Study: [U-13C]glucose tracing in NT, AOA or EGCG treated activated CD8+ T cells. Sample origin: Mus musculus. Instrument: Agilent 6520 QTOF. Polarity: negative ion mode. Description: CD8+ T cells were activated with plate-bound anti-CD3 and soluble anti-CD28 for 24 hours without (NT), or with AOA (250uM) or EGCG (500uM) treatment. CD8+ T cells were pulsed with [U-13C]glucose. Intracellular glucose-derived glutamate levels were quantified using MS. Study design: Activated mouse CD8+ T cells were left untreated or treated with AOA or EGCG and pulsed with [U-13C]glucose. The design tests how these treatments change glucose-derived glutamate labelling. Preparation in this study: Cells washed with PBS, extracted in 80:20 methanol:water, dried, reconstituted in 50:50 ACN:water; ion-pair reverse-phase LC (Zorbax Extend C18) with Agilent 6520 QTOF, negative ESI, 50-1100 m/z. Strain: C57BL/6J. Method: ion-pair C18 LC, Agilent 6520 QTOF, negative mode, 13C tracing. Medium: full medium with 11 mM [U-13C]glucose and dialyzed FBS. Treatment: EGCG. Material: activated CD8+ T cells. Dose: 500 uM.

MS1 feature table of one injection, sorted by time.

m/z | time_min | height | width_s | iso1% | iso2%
300.999 | 1.41 | 2.1e3 | 9 | - | -
268.997 | 1.41 | 2.1e3 | 3 | - | -
395.000 | 1.41 | 1.9e3 | 10 | - | -
244.996 | 1.41 | 1.8e3 | 5 | - | -
287.001 | 1.41 | 1.7e3 | 2 | - | -
389.008 | 1.41 | 1.7e3 | 2 | - | -
387.011 | 1.41 | 1.6e3 | 15 | - | -
367.002 | 1.41 | 1.6e3 | 4 | - | -
234.992 | 1.41 | 1.5e3 | 8 | - | -
417.010 | 1.41 | 1.5e3 | 1 | - | -
407.004 | 1.41 | 1.5e3 | 11 | - | -
329.001 | 1.41 | 1.5e3 | 1 | - | -
453.007 | 1.41 | 1.4e3 | 3 | - | -
299.006 | 1.41 | 1.4e3 | 2 | - | -
399.006 | 1.41 | 1.4e3 | 6 | - | -
495.012 | 1.41 | 1.4e3 | 6 | - | -
260.996 | 1.41 | 1.3e3 | 3 | - | -
441.006 | 1.41 | 1.3e3 | 4 | - | -
411.003 | 1.41 | 1.3e3 | 15 | - | -
335.004 | 1.41 | 1.3e3 | 3 | - | -
475.005 | 1.41 | 1.3e3 | 15 | - | -
449.007 | 1.41 | 1.3e3 | 17 | - | -
471.007 | 1.41 | 1.2e3 | 13 | - | -
483.011 | 1.41 | 1.2e3 | 10 | - | -
445.013 | 1.41 | 1.2e3 | 2 | - | -
455.007 | 1.42 | 1.6e3 | 14 | - | -
415.009 | 1.42 | 1.5e3 | 7 | - | -
346.998 | 1.42 | 1.4e3 | 2 | - | -
467.008 | 1.42 | 1.3e3 | 6 | - | -
425.009 | 1.42 | 1.3e3 | 3 | - | -
447.017 | 1.42 | 1.2e3 | 1 | - | -
361.002 | 1.42 | 2.2e3 | 3 | - | -
363.001 | 1.42 | 1.6e3 | 4 | - | -
377.003 | 1.42 | 1.5e3 | 4 | - | -
491.007 | 1.42 | 1.3e3 | 16 | - | -
283.264 | 1.43 | 3.5e3 | 2 | 22 | -
98.950 | 1.43 | 1.4e3 | 3 | - | -
255.233 | 1.45 | 2.7e3 | 2 | 26 | -
297.244 | 1.47 | 3.0e3 | 2 | - | -
105.991 | 1.47 | 2.3e3 | 3 | - | -
